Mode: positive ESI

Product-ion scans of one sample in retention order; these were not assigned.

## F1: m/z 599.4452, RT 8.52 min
(81.0686,2.3)
(115.0591,3.4)
(137.1063,4.2)
(139.1392,2.4)
(167.0996,3.0)
(169.0912,2.6)
(173.1180,2.4)
(208.1273,2.4)
(210.1164,2.2)
(249.1761,2.8)
(260.2290,2.8)
(308.9996,2.6)
(311.2996,2.9)
(339.3327,2.4)
(343.2133,2.7)
(365.3404,5.8)
(376.2635,2.8)
(411.3622,7.1)
(499.3458,2.8)
(518.3094,2.3)
(560.4974,2.8)
(561.5032,3.8)
(596.3722,4.7)
(596.4387,5.8)
(597.4441,13.3)
(597.4801,8.4)
(597.9112,2.7)
(599.4514,100.0)

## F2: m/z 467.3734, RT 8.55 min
(83.0898,5.1)
(95.0846,10.5)
(179.0750,4.4)
(180.9276,9.0)
(183.1727,5.1)
(187.0387,7.1)
(193.0412,4.6)
(207.1197,4.6)
(209.0774,5.4)
(216.0566,5.6)
(221.1291,7.8)
(229.0817,5.6)
(269.1513,8.8)
(270.2419,4.6)
(289.2900,4.6)
(311.2688,4.4)
(314.2939,5.4)
(332.9768,5.1)
(339.2725,4.6)
(369.3111,4.9)
(389.2707,5.6)
(407.3630,6.1)
(409.3094,8.1)
(414.2717,8.1)
(451.8144,6.1)
(464.8535,6.6)
(465.3861,5.9)
(467.3699,100.0)

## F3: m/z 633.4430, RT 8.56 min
(99.1143,25.6)
(117.0912,59.5)
(164.0848,28.1)
(169.1986,31.4)
(175.1296,29.8)
(211.0916,85.1)
(213.1632,28.1)
(225.1056,25.6)
(229.1915,33.9)
(235.8348,25.6)
(292.2204,29.8)
(309.2806,42.2)
(313.2823,30.6)
(339.3276,61.2)
(395.3681,28.9)
(423.2964,31.4)
(427.3523,33.1)
(525.3605,25.6)
(615.4243,27.3)
(629.5056,29.8)
(629.9150,64.5)
(630.4088,100.0)
(630.4371,86.8)
(630.4973,71.9)
(630.9017,27.3)
(631.3068,32.2)
(631.3402,28.9)
(631.4528,86.8)

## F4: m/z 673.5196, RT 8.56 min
(133.0959,5.7)
(171.1146,4.2)
(175.1347,9.3)
(191.1850,3.9)
(195.1434,5.7)
(209.0671,4.7)
(217.1140,4.8)
(221.1492,4.4)
(283.2595,6.4)
(343.2495,6.2)
(403.2431,3.9)
(417.2280,4.8)
(422.0906,4.2)
(423.3694,11.2)
(511.4024,4.4)
(633.4603,6.8)
(652.9423,4.4)
(656.1456,4.7)
(662.4502,3.9)
(670.3264,4.2)
(670.4310,11.4)
(670.4819,9.4)
(670.9388,7.2)
(671.3771,4.2)
(671.4320,12.0)
(671.5025,29.5)
(671.9553,7.2)
(673.5219,100.0)

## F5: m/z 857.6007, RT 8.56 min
(131.0682,5.9)
(275.2001,3.6)
(277.2237,3.7)
(309.2799,5.3)
(311.2972,6.7)
(335.2230,4.3)
(339.3217,3.8)
(359.6563,3.8)
(505.8361,5.2)
(622.0225,4.4)
(693.4842,4.2)
(771.4796,3.6)
(774.4814,5.7)
(838.5556,4.1)
(853.4520,3.6)
(853.5258,12.4)
(853.5972,9.1)
(853.6350,6.9)
(854.0531,10.5)
(854.1837,5.6)
(854.2891,3.9)
(854.5873,19.2)
(854.6178,15.0)
(855.0516,8.4)
(855.5444,15.2)
(855.6105,14.6)
(856.0618,14.4)
(857.5941,100.0)

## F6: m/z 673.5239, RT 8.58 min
(99.0773,4.1)
(109.0976,2.9)
(111.1222,2.9)
(143.1038,5.1)
(163.1434,3.3)
(175.1369,5.2)
(181.1213,3.2)
(181.1350,3.8)
(199.1336,3.1)
(214.1102,2.9)
(256.1759,3.7)
(273.1958,3.3)
(297.2398,3.7)
(322.2097,3.0)
(337.2361,4.6)
(355.3009,3.7)
(371.3199,3.1)
(378.2686,3.2)
(389.2667,3.2)
(411.3618,4.4)
(417.2181,3.8)
(610.4459,3.0)
(632.1740,3.7)
(670.4429,10.7)
(671.4324,10.2)
(671.5026,31.0)
(671.9272,3.9)
(673.5254,100.0)

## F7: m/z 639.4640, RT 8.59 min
(117.0872,17.0)
(133.0836,15.3)
(157.1278,10.2)
(181.1183,14.6)
(225.1906,11.6)
(272.2021,15.0)
(284.2336,10.5)
(285.2198,10.5)
(291.2433,11.2)
(311.3116,12.9)
(313.2515,10.5)
(321.2781,10.9)
(341.3342,10.9)
(347.1422,10.5)
(366.2994,14.3)
(383.2711,10.9)
(411.3669,41.5)
(412.3670,13.6)
(479.2459,10.9)
(479.3362,10.5)
(564.8673,10.2)
(622.5455,11.2)
(636.0005,11.6)
(636.4097,20.8)
(636.4454,11.6)
(637.4688,49.0)
(637.9404,17.3)
(639.4709,100.0)

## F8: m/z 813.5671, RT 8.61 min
(143.1137,7.8)
(159.1179,8.6)
(171.0636,9.0)
(175.1326,5.3)
(184.0747,25.0)
(217.1042,6.0)
(218.1622,5.9)
(233.1751,9.7)
(283.2625,8.4)
(284.2702,9.0)
(309.2702,9.6)
(310.2806,10.1)
(347.2333,5.6)
(387.2000,5.5)
(497.3553,6.9)
(591.4049,4.9)
(615.4121,5.5)
(756.5074,5.7)
(787.0273,4.9)
(809.5247,15.0)
(810.0268,6.6)
(810.5604,10.9)
(811.0288,8.2)
(811.2788,5.7)
(811.5303,18.6)
(811.5873,21.9)
(812.0231,14.5)
(813.5692,100.0)

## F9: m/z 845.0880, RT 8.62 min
(99.0765,4.6)
(117.0935,6.2)
(157.1133,4.0)
(166.1330,3.3)
(184.0762,8.3)
(215.1284,5.7)
(283.2390,3.3)
(309.2729,3.3)
(310.2826,5.1)
(311.2285,4.0)
(311.2903,4.8)
(318.2479,3.8)
(321.2399,3.8)
(325.2713,4.2)
(351.1848,3.5)
(640.2585,3.5)
(696.4252,3.6)
(769.5391,3.5)
(775.6436,3.5)
(841.0537,5.9)
(841.4611,4.7)
(841.5869,13.4)
(842.0694,7.7)
(842.1392,4.0)
(842.5266,7.4)
(842.5989,12.3)
(843.5632,24.4)
(845.0816,100.0)

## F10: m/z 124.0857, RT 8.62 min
(83.0567,1.4)
(124.0864,100.0)

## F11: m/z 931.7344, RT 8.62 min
(121.0999,4.0)
(227.2014,9.9)
(277.1936,5.7)
(307.1492,3.9)
(309.2751,4.7)
(312.3178,3.8)
(691.0082,3.9)
(744.4832,4.2)
(773.4919,4.2)
(844.5839,14.6)
(845.0935,6.3)
(845.5486,7.7)
(847.0642,3.9)
(851.0424,5.3)
(851.5753,5.1)
(902.5657,3.9)
(927.6021,9.3)
(927.6667,9.9)
(928.2422,4.1)
(928.5539,5.8)
(928.6336,7.0)
(928.6912,7.8)
(928.9070,4.2)
(929.1008,7.5)
(929.5860,10.1)
(929.6538,13.0)
(930.0701,4.5)
(931.7413,100.0)

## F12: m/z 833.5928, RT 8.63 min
(99.0793,20.1)
(115.0738,19.4)
(117.0891,100.0)
(118.0903,14.0)
(157.1214,21.2)
(175.1318,57.7)
(186.1228,46.2)
(215.1426,41.5)
(233.1741,22.7)
(243.1595,16.2)
(244.1701,16.6)
(273.1974,15.1)
(302.2033,17.5)
(302.7094,14.9)
(309.2815,22.9)
(360.2513,16.4)
(418.2920,16.2)
(652.5986,14.7)
(737.4968,17.5)
(829.5552,21.4)
(829.5872,23.5)
(830.0184,17.1)
(830.0573,21.6)
(830.5576,14.7)
(830.6124,17.9)
(831.0394,32.6)
(831.5439,50.3)
(832.0510,25.5)

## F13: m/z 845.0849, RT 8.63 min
(99.0395,3.6)
(155.0626,3.1)
(184.0746,6.8)
(199.1329,3.6)
(215.1389,4.3)
(217.1097,5.0)
(219.1341,3.9)
(263.2324,4.1)
(293.2089,3.3)
(309.2770,5.4)
(311.2986,3.4)
(317.1933,3.1)
(391.2429,3.5)
(499.3640,3.8)
(676.4148,4.2)
(752.3951,3.2)
(769.6457,3.2)
(808.6219,3.4)
(835.6003,3.3)
(841.5594,9.9)
(841.6126,12.9)
(841.7262,8.9)
(842.0451,6.2)
(842.1023,9.2)
(842.5613,9.0)
(842.6102,12.9)
(843.5748,20.1)
(845.0853,100.0)

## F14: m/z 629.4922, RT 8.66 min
(89.0551,4.0)
(117.0932,4.8)
(130.9958,3.3)
(161.1328,3.9)
(173.1524,3.6)
(199.1376,2.6)
(199.7701,3.2)
(214.1563,2.6)
(215.1446,2.6)
(243.1549,2.7)
(261.1753,2.3)
(270.2314,2.7)
(305.8689,4.1)
(385.3669,3.4)
(411.3640,4.0)
(421.2673,2.5)
(507.3648,2.5)
(554.3746,2.7)
(555.4779,2.6)
(626.3517,2.8)
(626.4342,3.8)
(626.4641,5.0)
(626.5008,3.8)
(626.7178,3.4)
(626.9306,3.3)
(627.0685,2.8)
(627.4818,17.0)
(629.4977,100.0)

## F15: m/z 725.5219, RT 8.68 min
(116.0857,5.7)
(145.0970,5.9)
(151.1454,5.2)
(175.1370,5.2)
(201.1123,5.9)
(247.1476,5.6)
(248.1699,4.9)
(267.1766,5.2)
(305.2466,5.9)
(309.2795,11.1)
(311.2938,11.6)
(323.2522,5.6)
(329.2582,6.3)
(353.3464,5.9)
(391.2101,4.9)
(506.2750,5.2)
(612.4319,5.1)
(656.4855,5.7)
(721.4794,7.6)
(721.9570,7.6)
(722.4750,51.0)
(722.5558,7.3)
(722.9631,5.6)
(723.0440,8.7)
(723.4795,60.5)
(723.5801,5.1)
(723.9830,8.1)
(725.5229,100.0)

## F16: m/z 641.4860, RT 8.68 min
(85.0989,12.1)
(117.0926,11.1)
(127.1670,10.0)
(133.1094,8.7)
(169.1973,8.4)
(175.1237,12.6)
(211.0939,16.8)
(244.1629,8.4)
(253.2839,9.2)
(311.2933,13.7)
(313.2320,8.9)
(313.2624,21.6)
(341.3336,14.0)
(385.3665,10.8)
(449.3274,8.4)
(451.3500,9.7)
(510.4641,9.7)
(525.3342,8.2)
(548.3798,10.3)
(637.4473,9.5)
(638.0204,10.0)
(638.4030,9.2)
(638.4424,24.0)
(638.9316,27.4)
(639.4236,54.5)
(639.4717,100.0)
(639.5474,10.0)
(639.9213,21.6)

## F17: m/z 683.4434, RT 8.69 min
(108.0833,9.0)
(117.0890,10.7)
(119.0866,9.0)
(133.0894,11.5)
(139.0724,10.0)
(159.0773,8.8)
(171.1360,17.7)
(184.0725,13.2)
(217.1596,9.7)
(267.2638,11.0)
(291.2199,9.0)
(306.8510,8.5)
(310.2772,10.2)
(311.2961,40.0)
(312.3012,8.5)
(344.9043,11.2)
(375.2337,10.0)
(401.2660,11.2)
(666.6340,8.5)
(679.1533,8.5)
(679.9557,23.3)
(680.4551,42.3)
(680.9612,65.0)
(681.0223,10.2)
(681.3358,10.5)
(681.3771,15.7)
(681.4916,79.0)
(683.4478,100.0)

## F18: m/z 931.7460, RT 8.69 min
(89.0588,3.8)
(97.0624,2.7)
(117.0907,2.4)
(284.2575,2.6)
(325.2779,3.8)
(332.2006,3.1)
(357.2598,2.5)
(613.4296,2.7)
(768.6329,3.1)
(801.5527,2.8)
(844.5648,2.6)
(845.0683,5.0)
(845.6019,2.9)
(846.0902,2.7)
(848.5549,5.9)
(855.0635,3.7)
(898.3917,2.4)
(914.5099,2.4)
(927.5170,3.1)
(927.6219,5.1)
(927.6639,6.5)
(928.5780,8.6)
(928.6705,6.4)
(929.1250,4.7)
(929.6024,6.1)
(929.6719,14.1)
(930.1224,4.8)
(931.7443,100.0)

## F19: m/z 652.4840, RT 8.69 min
(85.0994,7.9)
(89.0579,7.0)
(113.1287,5.1)
(117.0907,7.8)
(165.1240,5.2)
(167.1094,4.5)
(175.1371,3.9)
(203.1817,4.8)
(245.1331,4.9)
(253.8431,4.8)
(279.1664,3.7)
(297.2530,4.0)
(313.2069,3.9)
(416.2685,3.9)
(433.2686,4.2)
(457.3108,3.9)
(483.3555,3.9)
(486.8153,4.0)
(595.8450,4.3)
(632.6371,5.1)
(649.4349,9.6)
(649.4742,7.5)
(649.9957,5.4)
(650.4227,6.6)
(650.4591,9.4)
(650.5190,10.3)
(650.9233,5.5)
(652.4798,100.0)

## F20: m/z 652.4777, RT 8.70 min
(101.0644,5.4)
(117.0766,6.6)
(133.0923,5.6)
(161.1102,5.8)
(184.0785,6.8)
(185.1541,6.2)
(224.0370,7.5)
(285.7322,6.4)
(326.2764,5.8)
(365.1557,6.0)
(367.1112,5.8)
(373.2605,6.4)
(407.3888,6.4)
(412.3654,9.9)
(417.2836,8.1)
(431.2871,8.6)
(444.3464,6.6)
(467.3821,6.0)
(565.3371,7.1)
(572.6790,6.4)
(614.0878,6.2)
(633.5156,6.2)
(649.4149,24.4)
(649.4670,12.8)
(649.5085,6.9)
(650.3982,13.0)
(650.9320,18.0)
(652.4835,100.0)

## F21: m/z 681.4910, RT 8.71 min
(108.0833,9.5)
(109.0992,8.1)
(117.0878,8.1)
(175.1320,8.1)
(184.0707,10.1)
(189.1157,8.7)
(291.2133,8.1)
(307.2628,7.6)
(309.2866,8.4)
(311.3037,7.8)
(339.2510,7.6)
(371.2832,9.0)
(389.4389,8.4)
(395.3686,10.6)
(415.2152,7.6)
(566.3731,7.8)
(635.4764,7.6)
(638.9172,9.0)
(651.4252,9.2)
(667.5300,10.4)
(678.4330,18.5)
(678.9575,17.1)
(679.4415,25.2)
(679.4728,33.3)
(679.5182,15.7)
(679.8006,14.0)
(679.9537,28.6)
(681.4874,100.0)

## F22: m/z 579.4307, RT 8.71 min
(89.0601,9.2)
(97.1000,13.6)
(117.0923,12.3)
(119.0927,7.6)
(131.0677,10.4)
(135.1167,11.7)
(173.1035,8.2)
(209.1193,8.5)
(239.1156,10.4)
(263.2406,9.5)
(267.1143,8.2)
(271.2041,8.9)
(293.1721,15.5)
(295.1412,8.2)
(295.1908,8.5)
(339.2549,9.2)
(349.3293,11.7)
(423.3603,36.1)
(460.9933,8.2)
(503.3708,7.9)
(563.3882,9.8)
(576.4174,18.7)
(576.4753,9.5)
(576.9055,20.6)
(577.3296,9.8)
(577.3756,17.4)
(577.4410,11.4)
(579.4327,100.0)

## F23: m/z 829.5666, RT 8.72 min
(87.0407,41.0)
(89.0560,44.8)
(108.0826,25.6)
(115.0744,27.6)
(117.0861,44.8)
(184.0722,50.6)
(186.1259,25.0)
(214.1408,43.6)
(215.1500,25.6)
(265.1796,33.3)
(293.2068,26.9)
(308.2711,32.7)
(309.2746,66.0)
(310.2773,25.0)
(369.3179,29.5)
(393.2476,30.1)
(407.3002,28.8)
(663.4062,26.9)
(737.5101,31.4)
(745.4834,25.6)
(805.5589,26.9)
(806.5485,49.3)
(825.5806,84.6)
(826.0507,27.6)
(826.5632,34.0)
(827.0317,31.4)
(827.0939,27.6)
(827.5610,100.0)

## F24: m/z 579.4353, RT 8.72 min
(87.0430,7.8)
(115.1204,8.8)
(115.9615,8.2)
(119.0852,8.2)
(125.0966,8.5)
(127.0726,9.1)
(133.0839,13.2)
(167.1036,12.2)
(175.1330,8.2)
(217.1532,8.8)
(265.2624,13.2)
(312.2251,9.1)
(321.2837,7.8)
(325.2060,9.4)
(327.2822,7.5)
(341.3245,8.8)
(352.2492,9.7)
(357.2618,12.2)
(369.2667,13.8)
(395.3687,8.8)
(399.3585,7.5)
(538.4579,9.1)
(571.8881,11.9)
(576.3131,8.2)
(576.4219,21.3)
(576.9245,10.3)
(577.4047,38.2)
(579.4364,100.0)

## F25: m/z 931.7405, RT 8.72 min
(175.1471,2.2)
(216.1341,2.0)
(251.1527,2.0)
(269.1384,2.2)
(278.2301,2.3)
(283.2531,2.1)
(307.2586,2.4)
(309.2799,3.1)
(310.3082,2.0)
(532.3178,2.4)
(694.5755,1.9)
(713.4010,2.1)
(738.4095,2.0)
(740.9329,2.1)
(844.5753,2.0)
(845.6057,4.2)
(846.0815,3.0)
(847.5555,3.7)
(849.5416,2.2)
(926.9672,2.0)
(927.6240,7.8)
(927.6782,5.7)
(928.1343,2.7)
(928.5037,4.5)
(928.6375,4.8)
(929.1254,2.7)
(929.6442,10.6)
(931.7419,100.0)

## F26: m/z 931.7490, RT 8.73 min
(161.1068,2.3)
(215.1198,2.2)
(235.1020,1.9)
(295.1298,2.3)
(309.2750,2.3)
(353.1945,2.0)
(559.3939,2.0)
(752.8555,2.0)
(775.4902,2.7)
(809.4753,2.2)
(845.0975,2.5)
(846.5420,2.8)
(849.0863,2.3)
(853.0679,1.9)
(872.2750,2.0)
(900.4274,2.0)
(927.5688,3.1)
(927.6798,9.4)
(928.6031,5.2)
(928.6801,3.9)
(928.9996,2.3)
(929.0985,2.3)
(929.5091,2.1)
(929.6290,6.3)
(929.6984,4.6)
(929.9805,2.0)
(930.1052,3.5)
(931.7459,100.0)

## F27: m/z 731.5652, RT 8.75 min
(77.0441,4.6)
(107.0829,3.6)
(197.1354,3.2)
(215.1468,3.5)
(227.1973,4.5)
(239.9145,4.5)
(283.2628,4.7)
(301.2872,3.6)
(309.2789,3.5)
(314.7174,3.6)
(377.2483,3.9)
(395.2445,3.9)
(407.3239,3.8)
(441.2415,3.2)
(558.3969,3.4)
(664.4750,4.0)
(674.0922,3.5)
(684.4657,6.0)
(725.4509,3.4)
(727.5153,6.3)
(728.4648,5.9)
(728.5268,8.1)
(728.9911,5.4)
(729.4299,8.3)
(729.4944,12.3)
(729.5568,15.8)
(729.9777,6.6)
(731.5643,100.0)

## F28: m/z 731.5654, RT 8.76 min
(89.0577,3.0)
(117.0958,2.5)
(135.0731,2.5)
(175.1308,4.1)
(215.1288,2.9)
(267.1755,2.5)
(283.6975,2.5)
(309.2851,4.4)
(365.0894,2.5)
(397.2166,2.6)
(400.7196,2.5)
(469.3650,2.4)
(473.3547,2.8)
(537.2885,2.8)
(543.9029,2.8)
(650.2019,2.6)
(652.9009,3.0)
(677.4507,2.4)
(713.9498,2.5)
(724.5070,3.0)
(727.5437,5.3)
(727.9973,3.2)
(728.4779,5.3)
(728.5378,16.2)
(729.5065,13.8)
(729.5482,31.1)
(729.9630,5.4)
(731.5607,100.0)

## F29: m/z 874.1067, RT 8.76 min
(108.0845,12.6)
(226.1034,7.0)
(261.2152,7.7)
(307.2672,8.3)
(309.2752,7.9)
(312.0630,7.5)
(321.2341,9.5)
(323.2548,7.0)
(485.3844,7.5)
(569.3976,11.8)
(584.3724,7.7)
(789.0121,9.5)
(815.0153,8.9)
(817.8912,7.0)
(823.0817,8.7)
(830.2748,7.2)
(869.5780,10.4)
(870.0843,18.0)
(870.5684,20.7)
(870.6365,7.9)
(870.7073,11.8)
(871.0718,17.6)
(871.5463,15.3)
(871.6064,39.3)
(872.0833,13.2)
(872.2344,13.7)
(872.5847,15.9)
(874.1038,100.0)

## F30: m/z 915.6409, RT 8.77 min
(123.0817,6.0)
(171.1349,5.7)
(285.2841,6.6)
(311.2907,13.3)
(312.3304,6.7)
(329.2470,7.8)
(369.3687,14.5)
(655.9791,7.3)
(677.9728,14.3)
(735.4443,5.7)
(737.5015,5.7)
(789.9802,6.0)
(832.5200,6.9)
(834.5449,12.6)
(835.0530,6.7)
(872.6180,6.2)
(899.6169,6.7)
(910.8351,5.9)
(911.5751,13.1)
(911.6340,26.8)
(912.1206,6.2)
(912.5859,12.4)
(912.6595,5.7)
(913.0851,22.3)
(913.5174,10.9)
(913.6055,23.8)
(914.1024,21.6)
(915.6431,100.0)
